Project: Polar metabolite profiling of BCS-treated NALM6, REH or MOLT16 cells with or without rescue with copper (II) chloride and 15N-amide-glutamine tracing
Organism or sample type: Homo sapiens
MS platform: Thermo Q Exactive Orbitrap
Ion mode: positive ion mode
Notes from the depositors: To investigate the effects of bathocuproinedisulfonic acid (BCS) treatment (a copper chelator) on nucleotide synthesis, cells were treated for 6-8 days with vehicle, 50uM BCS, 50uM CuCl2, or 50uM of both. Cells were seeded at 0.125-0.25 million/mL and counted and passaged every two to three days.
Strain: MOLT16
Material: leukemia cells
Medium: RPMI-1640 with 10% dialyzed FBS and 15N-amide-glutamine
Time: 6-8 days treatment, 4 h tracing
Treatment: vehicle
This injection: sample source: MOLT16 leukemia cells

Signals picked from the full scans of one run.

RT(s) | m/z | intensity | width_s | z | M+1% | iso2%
595 | 328.123 | 1.3e5 | 13 | - | - | -
595 | 128.107 | 1.1e5 | 16 | - | - | -
595 | 129.139 | 1.1e5 | 13 | - | - | -
596 | 454.118 | 6.3e5 | 18 | - | - | -
596 | 98.984 | 5.0e5 | 19 | - | - | -
596 | 315.079 | 3.7e5 | 16 | - | - | -
596 | 529.047 | 2.3e5 | 15 | - | - | -
596 | 382.144 | 2.1e5 | 25 | - | - | -
596 | 309.078 | 1.8e5 | 12 | - | - | -
596 | 140.011 | 1.7e5 | 7 | - | - | -
596 | 429.123 | 1.4e5 | 26 | - | - | -
596 | 616.168 | 1.2e5 | 10 | - | - | -
596 | 475.094 | 1.1e5 | 10 | - | - | -
597 | 530.056 | 3.7e5 | 18 | - | - | -
597 | 146.165 | 3.5e5 | 54 | - | - | -
597 | 172.072 | 3.1e5 | 23 | - | - | -
597 | 271.103 | 1.5e5 | 13 | - | - | -
597 | 194.118 | 1.2e5 | 12 | - | - | -
597 | 367.016 | 1.1e5 | 9 | - | - | -
597 | 441.059 | 9.9e4 | 13 | - | - | -
597 | 245.194 | 9.9e4 | 18 | - | - | -
597 | 181.061 | 9.2e4 | 22 | - | - | -
597 | 394.077 | 9.0e4 | 7 | - | - | -
599 | 602.156 | 7.3e5 | 15 | 1 | 28 | -
599 | 437.091 | 5.7e5 | 23 | - | - | -
599 | 214.071 | 5.2e5 | 35 | - | - | -
599 | 72.044 | 3.7e5 | 9 | - | - | -
599 | 350.087 | 2.9e5 | 16 | - | - | -
599 | 310.112 | 2.5e5 | 38 | - | - | -
599 | 413.064 | 2.5e5 | 18 | - | - | -
599 | 301.052 | 1.5e5 | 16 | - | - | -
599 | 123.100 | 1.4e5 | 31 | - | - | -
600 | 196.061 | 9.4e5 | 20 | 1 | 10 | -
600 | 489.114 | 8.9e5 | 12 | - | - | -
600 | 397.068 | 2.8e5 | 18 | - | - | -
600 | 279.081 | 2.4e5 | 18 | - | - | -
600 | 262.091 | 2.2e5 | 49 | - | - | -
600 | 195.003 | 2.0e5 | 13 | - | - | -
600 | 398.081 | 2.0e5 | 10 | - | - | -
600 | 444.378 | 1.8e5 | 26 | - | - | -
600 | 680.474 | 1.6e5 | 16 | - | - | -
600 | 257.158 | 1.2e5 | 12 | - | - | -
602 | 322.096 | 5.8e5 | 26 | - | - | -
602 | 215.016 | 3.2e5 | 15 | - | - | -
602 | 277.054 | 2.2e5 | 19 | - | - | -
602 | 143.034 | 1.7e5 | 38 | - | - | -
602 | 256.105 | 1.7e5 | 10 | - | - | -
603 | 499.063 | 7.5e5 | 18 | - | - | -
603 | 321.044 | 5.3e5 | 15 | - | - | -
603 | 273.118 | 4.8e5 | 16 | - | - | -
603 | 180.066 | 2.7e5 | 19 | - | - | -
603 | 448.047 | 2.1e5 | 13 | - | - | -
603 | 147.092 | 1.2e5 | 19 | - | - | -
605 | 277.149 | 4.8e5 | 16 | - | - | -
605 | 431.073 | 3.1e5 | 20 | - | - | -
605 | 490.112 | 2.7e5 | 13 | - | - | -
605 | 494.125 | 2.5e5 | 15 | - | - | -
605 | 311.107 | 2.3e5 | 22 | - | - | -
605 | 391.133 | 1.9e5 | 39 | - | - | -
605 | 255.061 | 1.2e5 | 9 | - | - | -
605 | 426.123 | 1.1e5 | 12 | - | - | -
606 | 166.061 | 6.2e5 | 16 | - | - | -
606 | 162.055 | 4.9e5 | 26 | - | - | -
606 | 321.053 | 4.9e5 | 13 | - | - | -
606 | 302.086 | 3.5e5 | 15 | - | - | -
606 | 133.080 | 2.3e5 | 326 | - | - | -
606 | 339.119 | 2.2e5 | 20 | - | - | -
606 | 270.044 | 2.0e5 | 16 | - | - | -
606 | 460.203 | 1.7e5 | 31 | - | - | -
606 | 189.196 | 1.3e5 | 18 | - | - | -
608 | 359.107 | 2.4e5 | 80 | - | - | -
608 | 161.128 | 1.3e5 | 12 | - | - | -
609 | 166.127 | 5.1e5 | 17 | - | - | -
609 | 166.083 | 5.1e5 | 17 | - | - | -
609 | 327.007 | 2.0e5 | 25 | - | - | -
609 | 124.087 | 2.0e5 | 79 | - | - | -
609 | 103.039 | 1.8e5 | 17 | - | - | -
609 | 433.330 | 1.4e5 | 20 | - | - | -
611 | 72.044 | 8.5e5 | 20 | - | - | -
611 | 245.112 | 5.9e5 | 17 | - | - | -
611 | 166.013 | 5.0e5 | 13 | - | - | -
611 | 205.082 | 4.2e5 | 25 | - | - | -
611 | 773.146 | 4.2e5 | 13 | 1 | 54 | -
611 | 276.118 | 3.8e5 | 17 | - | - | -
611 | 166.085 | 2.8e5 | 22 | - | - | -
611 | 166.050 | 1.9e5 | 16 | - | - | -
612 | 147.077 | 9.0e5 | 6 | 1 | 13 | -
612 | 292.113 | 8.8e5 | 38 | - | - | -
612 | 158.154 | 8.3e5 | 100 | - | - | -
612 | 138.055 | 7.6e5 | 16 | - | - | -
612 | 446.093 | 7.3e5 | 6 | - | - | -
612 | 233.076 | 6.6e5 | 28 | - | - | -
612 | 216.086 | 6.5e5 | 9 | - | - | -
612 | 265.102 | 5.1e5 | 35 | - | - | -
612 | 116.071 | 5.1e5 | 7 | - | - | -
612 | 217.082 | 4.9e5 | 6 | - | - | -
612 | 215.102 | 4.7e5 | 17 | - | - | -
612 | 341.096 | 4.7e5 | 19 | 1 | 29 | -
612 | 185.056 | 4.6e5 | 22 | - | - | -
612 | 201.087 | 4.4e5 | 10 | - | - | -
612 | 256.093 | 4.4e5 | 39 | - | - | -
612 | 255.008 | 3.5e5 | 17 | - | - | -
612 | 111.092 | 3.5e5 | 19 | - | - | -
612 | 652.051 | 2.7e5 | 17 | - | - | -
612 | 170.058 | 2.7e5 | 15 | - | - | -
612 | 155.082 | 2.3e5 | 42 | - | - | -
612 | 174.998 | 2.2e5 | 13 | - | - | -
612 | 230.113 | 2.2e5 | 70 | - | - | -
612 | 450.018 | 2.2e5 | 16 | - | - | -
612 | 183.077 | 2.2e5 | 17 | - | - | -
612 | 149.058 | 2.1e5 | 6 | - | - | -
612 | 405.008 | 2.1e5 | 10 | - | - | -
612 | 422.035 | 1.6e5 | 7 | - | - | -
612 | 299.086 | 1.6e5 | 22 | - | - | -
612 | 81.045 | 1.4e5 | 28 | - | - | -
612 | 376.086 | 1.3e5 | 13 | - | - | -
613 | 630.067 | 6.7e5 | 16 | 1 | 39 | -
613 | 305.097 | 6.2e5 | 31 | - | - | -
613 | 74.024 | 5.8e5 | 26 | - | - | -
613 | 625.112 | 3.4e5 | 13 | 1 | 50 | -
613 | 416.081 | 2.4e5 | 31 | - | - | -
613 | 153.066 | 2.3e5 | 31 | - | - | -
613 | 335.057 | 1.5e5 | 19 | - | - | -
613 | 134.118 | 1.4e5 | 12 | - | - | -
613 | 380.166 | 1.3e5 | 39 | - | - | -
615 | 487.140 | 6.4e5 | 15 | - | - | -
615 | 460.073 | 6.2e5 | 36 | - | - | -
615 | 384.093 | 4.8e5 | 19 | - | - | -
615 | 248.076 | 4.4e5 | 29 | - | - | -
615 | 277.115 | 4.2e5 | 16 | - | - | -
615 | 113.023 | 2.6e5 | 26 | - | - | -
615 | 615.150 | 2.1e5 | 12 | - | - | -
615 | 225.080 | 1.9e5 | 20 | - | - | -
615 | 170.118 | 1.6e5 | 132 | - | - | -
615 | 102.128 | 1.5e5 | 16 | - | - | -
615 | 175.072 | 1.3e5 | 41 | - | - | -
615 | 124.063 | 1.3e5 | 36 | - | - | -
616 | 197.045 | 3.6e5 | 19 | - | - | -
616 | 184.066 | 3.1e5 | 19 | - | - | -
616 | 385.069 | 2.7e5 | 15 | - | - | -
616 | 469.129 | 2.6e5 | 25 | - | - | -
616 | 243.060 | 2.5e5 | 29 | - | - | -
616 | 426.123 | 2.4e5 | 22 | - | - | -
616 | 436.107 | 2.3e5 | 13 | - | - | -
616 | 387.102 | 2.3e5 | 39 | - | - | -
616 | 317.096 | 2.0e5 | 23 | - | - | -
616 | 228.050 | 1.9e5 | 41 | - | - | -
616 | 212.056 | 1.8e5 | 26 | - | - | -
616 | 117.102 | 1.5e5 | 72 | - | - | -
616 | 267.090 | 1.5e5 | 13 | - | - | -
616 | 178.159 | 1.1e5 | 29 | - | - | -
618 | 449.103 | 8.4e5 | 23 | 1 | 19 | -
618 | 131.034 | 6.7e5 | 20 | - | - | -
618 | 429.058 | 6.4e5 | 16 | - | - | -
618 | 356.128 | 5.7e5 | 16 | - | - | -
618 | 287.086 | 5.3e5 | 19 | - | - | -
618 | 415.079 | 4.2e5 | 31 | - | - | -
618 | 286.055 | 4.2e5 | 22 | - | - | -
618 | 254.086 | 3.8e5 | 15 | - | - | -
618 | 242.066 | 3.3e5 | 26 | - | - | -
618 | 309.092 | 3.3e5 | 13 | - | - | -
618 | 289.066 | 3.3e5 | 15 | - | - | -
618 | 262.102 | 3.1e5 | 32 | - | - | -
618 | 447.070 | 2.8e5 | 16 | - | - | -
618 | 463.119 | 2.3e5 | 23 | - | - | -
618 | 311.107 | 1.9e5 | 23 | - | - | -
618 | 133.076 | 1.8e5 | 13 | - | - | -
618 | 404.129 | 1.8e5 | 76 | - | - | -
618 | 721.502 | 1.6e5 | 25 | - | - | -
618 | 276.195 | 1.5e5 | 38 | - | - | -
618 | 277.074 | 1.5e5 | 20 | - | - | -
618 | 347.107 | 1.4e5 | 41 | - | - | -
618 | 256.263 | 1.3e5 | 13 | - | - | -
619 | 156.029 | 8.1e5 | 17 | - | - | -
619 | 128.034 | 7.3e5 | 22 | - | - | -
619 | 259.055 | 5.2e5 | 22 | - | - | -
619 | 379.096 | 4.9e5 | 17 | 1 | 29 | -
619 | 132.029 | 4.7e5 | 12 | - | - | -
619 | 451.049 | 4.2e5 | 12 | - | - | -
619 | 410.072 | 3.7e5 | 13 | - | - | -
619 | 235.092 | 3.3e5 | 25 | - | - | -
619 | 216.050 | 2.9e5 | 17 | - | - | -
619 | 335.107 | 2.8e5 | 19 | - | - | -
619 | 246.060 | 2.7e5 | 44 | - | - | -
619 | 168.066 | 2.4e5 | 22 | - | - | -
619 | 531.158 | 2.2e5 | 35 | - | - | -
619 | 312.091 | 2.1e5 | 31 | - | - | -
619 | 126.019 | 2.1e5 | 12 | - | - | -
619 | 462.054 | 2.1e5 | 12 | - | - | -
619 | 307.064 | 2.1e5 | 10 | - | - | -
619 | 378.101 | 2.0e5 | 64 | - | - | -
619 | 360.031 | 2.0e5 | 23 | - | - | -
619 | 219.061 | 1.8e5 | 10 | - | - | -
619 | 393.113 | 1.6e5 | 35 | - | - | -
619 | 100.039 | 1.6e5 | 12 | - | - | -
619 | 190.108 | 1.5e5 | 39 | - | - | -
619 | 319.064 | 1.3e5 | 12 | - | - | -
621 | 338.118 | 9.3e5 | 62 | - | - | -
621 | 228.071 | 8.3e5 | 12 | - | - | -
621 | 324.091 | 6.7e5 | 28 | - | - | -
621 | 249.045 | 5.5e5 | 13 | - | - | -
621 | 274.055 | 5.3e5 | 16 | - | - | -
621 | 177.066 | 4.1e5 | 15 | - | - | -
621 | 354.101 | 3.7e5 | 37 | - | - | -
621 | 365.117 | 3.6e5 | 23 | - | - | -
621 | 175.024 | 3.4e5 | 10 | - | - | -
621 | 232.042 | 3.0e5 | 41 | - | - | -
621 | 349.134 | 2.9e5 | 15 | - | - | -
621 | 214.035 | 2.8e5 | 16 | - | - | -
621 | 305.049 | 2.6e5 | 22 | - | - | -
621 | 386.118 | 2.5e5 | 19 | - | - | -
621 | 397.107 | 2.3e5 | 25 | - | - | -
621 | 144.029 | 2.0e5 | 22 | - | - | -
621 | 143.045 | 1.6e5 | 32 | - | - | -
621 | 150.027 | 1.5e5 | 50 | - | - | -
621 | 197.056 | 1.5e5 | 28 | - | - | -
621 | 385.086 | 1.4e5 | 12 | - | - | -
621 | 184.080 | 1.3e5 | 13 | - | - | -
621 | 414.059 | 1.3e5 | 16 | - | - | -
621 | 167.034 | 1.3e5 | 31 | - | - | -
621 | 172.024 | 1.2e5 | 6 | - | - | -
621 | 360.091 | 1.2e5 | 47 | - | - | -
622 | 88.076 | 8.9e5 | 295 | - | - | -
622 | 173.056 | 8.9e5 | 20 | - | - | -
622 | 402.086 | 8.8e5 | 9 | - | - | -
622 | 428.081 | 8.0e5 | 13 | - | - | -
622 | 308.097 | 7.3e5 | 35 | - | - | -
622 | 351.102 | 6.5e5 | 23 | - | - | -
622 | 258.060 | 5.7e5 | 28 | - | - | -
622 | 234.060 | 5.6e5 | 15 | - | - | -
622 | 365.067 | 5.5e5 | 17 | - | - | -
622 | 112.039 | 5.4e5 | 35 | - | - | -
622 | 407.041 | 5.1e5 | 7 | - | - | -
622 | 360.112 | 4.8e5 | 19 | - | - | -
622 | 215.066 | 4.6e5 | 20 | - | - | -
622 | 195.077 | 4.3e5 | 25 | - | - | -
622 | 433.038 | 4.2e5 | 15 | - | - | -
622 | 306.081 | 4.2e5 | 63 | - | - | -
622 | 301.065 | 3.7e5 | 20 | - | - | -
622 | 215.016 | 3.3e5 | 16 | - | - | -
622 | 235.056 | 3.0e5 | 22 | - | - | -
622 | 358.097 | 2.9e5 | 31 | - | - | -
622 | 427.086 | 2.4e5 | 15 | - | - | -
622 | 419.092 | 2.3e5 | 20 | - | - | -
622 | 226.034 | 2.2e5 | 22 | - | - | -
622 | 277.138 | 2.2e5 | 15 | - | - | -
622 | 406.096 | 2.1e5 | 26 | - | - | -
622 | 374.118 | 2.0e5 | 39 | - | - | -
622 | 187.072 | 1.8e5 | 15 | - | - | -
622 | 211.045 | 1.8e5 | 6 | - | - | -
622 | 256.030 | 1.7e5 | 13 | - | - | -
622 | 345.042 | 1.7e5 | 44 | - | - | -
622 | 367.016 | 1.7e5 | 9 | - | - | -
622 | 407.128 | 1.7e5 | 23 | - | - | -
622 | 375.101 | 1.6e5 | 19 | - | - | -
622 | 402.113 | 1.4e5 | 31 | - | - | -
622 | 433.330 | 1.4e5 | 518 | - | - | -
622 | 194.085 | 1.4e5 | 16 | - | - | -
622 | 505.142 | 1.3e5 | 24 | - | - | -
622 | 186.063 | 1.3e5 | 10 | - | - | -
622 | 380.081 | 1.1e5 | 16 | - | - | -
624 | 344.057 | 8.9e5 | 19 | - | - | -
624 | 285.071 | 8.1e5 | 15 | - | - | -
624 | 146.045 | 7.4e5 | 22 | - | - | -
624 | 157.013 | 4.1e5 | 15 | - | - | -
624 | 236.124 | 3.8e5 | 16 | - | - | -
624 | 330.092 | 3.6e5 | 15 | - | - | -
624 | 129.018 | 3.0e5 | 20 | - | - | -
624 | 215.055 | 2.8e5 | 23 | - | - | -
624 | 408.112 | 2.8e5 | 53 | - | - | -
624 | 560.134 | 2.7e5 | 31 | - | - | -
624 | 323.059 | 2.6e5 | 28 | - | - | -
624 | 452.103 | 2.5e5 | 29 | - | - | -
624 | 162.040 | 2.5e5 | 25 | - | - | -
624 | 375.088 | 2.1e5 | 43 | - | - | -
624 | 249.071 | 1.9e5 | 26 | - | - | -
624 | 200.056 | 1.8e5 | 32 | - | - | -
624 | 284.097 | 1.8e5 | 19 | - | - | -
624 | 182.045 | 1.8e5 | 31 | - | - | -
624 | 272.076 | 1.8e5 | 34 | - | - | -
624 | 466.130 | 1.5e5 | 7 | - | - | -
624 | 476.114 | 1.3e5 | 7 | - | - | -
624 | 281.097 | 1.3e5 | 32 | - | - | -
625 | 248.123 | 8.3e5 | 38 | - | - | -
625 | 290.086 | 3.8e5 | 19 | - | - | -
625 | 496.094 | 3.3e5 | 13 | - | - | -
625 | 141.018 | 3.2e5 | 22 | - | - | -
625 | 409.107 | 2.5e5 | 18 | - | - | -
625 | 335.096 | 2.5e5 | 37 | - | - | -
625 | 272.087 | 2.4e5 | 28 | - | - | -
625 | 310.123 | 2.3e5 | 15 | - | - | -
625 | 394.096 | 2.1e5 | 20 | - | - | -
625 | 459.088 | 1.8e5 | 34 | - | - | -
625 | 406.037 | 1.8e5 | 31 | - | - | -
625 | 267.060 | 1.4e5 | 12 | - | - | -
625 | 337.134 | 1.3e5 | 12 | - | - | -
625 | 234.097 | 1.2e5 | 15 | - | - | -
625 | 680.473 | 1.0e5 | 15 | - | - | -
627 | 206.066 | 8.1e5 | 16 | - | - | -
627 | 363.053 | 5.0e5 | 20 | - | - | -
627 | 338.090 | 2.7e5 | 29 | - | - | -
627 | 277.065 | 2.5e5 | 13 | - | - | -
627 | 460.119 | 2.2e5 | 26 | - | - | -
627 | 240.050 | 2.0e5 | 26 | - | - | -
627 | 394.107 | 1.7e5 | 10 | - | - | -
627 | 444.379 | 1.4e5 | 144 | - | - | -
627 | 437.104 | 1.4e5 | 16 | - | - | -
627 | 429.124 | 1.3e5 | 25 | - | - | -
628 | 273.071 | 6.4e5 | 20 | - | - | -
628 | 247.055 | 6.0e5 | 18 | - | - | -
628 | 158.045 | 6.0e5 | 16 | - | - | -
628 | 350.118 | 5.8e5 | 16 | - | - | -
628 | 186.040 | 4.7e5 | 13 | - | - | -
628 | 140.034 | 2.6e5 | 26 | - | - | -
628 | 353.106 | 2.4e5 | 50 | - | - | -
628 | 364.086 | 2.3e5 | 23 | - | - | -
628 | 317.060 | 2.2e5 | 12 | - | - | -
628 | 164.009 | 2.0e5 | 19 | - | - | -
628 | 525.120 | 1.5e5 | 9 | - | - | -
628 | 355.097 | 1.4e5 | 16 | - | - | -
628 | 378.113 | 1.2e5 | 12 | - | - | -
628 | 124.039 | 1.1e5 | 12 | - | - | -
630 | 288.070 | 6.8e5 | 15 | - | - | -
630 | 169.013 | 2.2e5 | 13 | - | - | -
630 | 444.078 | 2.0e5 | 10 | - | - | -
630 | 571.124 | 1.9e5 | 9 | - | - | -
630 | 187.022 | 1.6e5 | 10 | - | - | -
630 | 509.102 | 1.4e5 | 12 | - | - | -
630 | 449.033 | 1.3e5 | 12 | - | - | -
630 | 446.104 | 1.3e5 | 41 | - | - | -
630 | 102.128 | 1.1e5 | 108 | - | - | -
630 | 380.166 | 9.8e4 | 105 | - | - | -
631 | 260.076 | 5.7e5 | 35 | - | - | -
631 | 246.985 | 5.5e5 | 15 | - | - | -
631 | 415.118 | 4.0e5 | 20 | - | - | -
631 | 395.091 | 3.8e5 | 28 | - | - | -
631 | 171.040 | 2.2e5 | 26 | - | - | -
631 | 218.077 | 2.1e5 | 15 | - | - | -
631 | 255.061 | 1.4e5 | 12 | - | - | -
631 | 435.123 | 1.4e5 | 29 | - | - | -
631 | 190.108 | 1.2e5 | 95 | - | - | -
631 | 116.071 | 1.1e5 | 31 | - | - | -
632 | 251.087 | 9.1e5 | 7 | - | - | -
632 | 384.076 | 8.1e5 | 7 | - | - | -
632 | 407.042 | 7.3e5 | 6 | - | - | -
632 | 164.103 | 4.4e5 | 6 | - | - | -
632 | 250.055 | 1.8e5 | 31 | - | - | -
632 | 437.139 | 1.4e5 | 13 | - | - | -
632 | 607.101 | 1.4e5 | 9 | - | - | -
634 | 264.071 | 6.4e5 | 43 | - | - | -
634 | 345.054 | 1.8e5 | 34 | - | - | -
635 | 439.019 | 2.0e5 | 10 | - | - | -
635 | 391.066 | 1.8e5 | 28 | - | - | -
635 | 461.015 | 1.7e5 | 13 | - | - | -
635 | 252.992 | 1.5e5 | 19 | - | - | -
635 | 301.052 | 1.1e5 | 16 | - | - | -
635 | 290.050 | 1.0e5 | 27 | - | - | -
637 | 201.051 | 3.8e5 | 13 | - | - | -
637 | 209.003 | 2.8e5 | 22 | - | - | -
637 | 248.087 | 1.9e5 | 16 | - | - | -
637 | 394.077 | 1.5e5 | 53 | - | - | -
637 | 183.040 | 1.3e5 | 27 | - | - | -
637 | 287.039 | 1.1e5 | 12 | - | - | -
637 | 241.082 | 1.0e5 | 25 | - | - | -
637 | 760.578 | 9.9e4 | 30 | - | - | -
637 | 245.113 | 9.8e4 | 12 | - | - | -
637 | 392.081 | 9.7e4 | 7 | - | - | -
638 | 371.128 | 8.8e5 | 37 | 1 | 17 | -
638 | 333.105 | 2.8e5 | 15 | - | - | -
638 | 335.072 | 2.1e5 | 16 | - | - | -
638 | 315.173 | 8.0e4 | 25 | - | - | -
640 | 721.503 | 1.2e5 | 93 | - | - | -
640 | 262.055 | 1.1e5 | 16 | - | - | -
640 | 421.334 | 1.0e5 | 62 | - | - | -
640 | 433.094 | 9.7e4 | 7 | - | - | -
640 | 477.099 | 8.8e4 | 28 | - | - | -
640 | 128.144 | 7.9e4 | 9 | - | - | -
641 | 459.135 | 8.3e4 | 10 | - | - | -
643 | 280.065 | 5.4e5 | 16 | - | - | -
643 | 626.116 | 3.2e5 | 16 | 1 | 27 | -
643 | 390.102 | 2.5e5 | 35 | - | - | -
643 | 347.059 | 2.4e5 | 16 | - | - | -
643 | 397.164 | 1.4e5 | 55 | - | - | -
643 | 206.114 | 1.1e5 | 21 | - | - | -
643 | 461.358 | 8.7e4 | 22 | - | - | -
643 | 313.142 | 8.1e4 | 18 | - | - | -
644 | 295.076 | 3.7e5 | 13 | - | - | -
644 | 112.087 | 2.8e5 | 51 | - | - | -
644 | 317.047 | 1.4e5 | 16 | - | - | -
644 | 320.079 | 1.0e5 | 22 | - | - | -
644 | 246.001 | 9.4e4 | 19 | - | - | -
646 | 230.027 | 7.2e5 | 46 | - | - | -
646 | 95.060 | 7.1e5 | 43 | - | - | -
646 | 475.095 | 2.1e5 | 25 | 1 | 35 | -
646 | 214.032 | 1.1e5 | 18 | - | - | -
646 | 164.085 | 1.1e5 | 25 | - | - | -
646 | 184.181 | 7.1e4 | 18 | - | - | -
647 | 342.042 | 2.1e5 | 40 | - | - | -
647 | 203.053 | 9.3e4 | 7 | - | - | -
647 | 507.103 | 8.3e4 | 9 | - | - | -
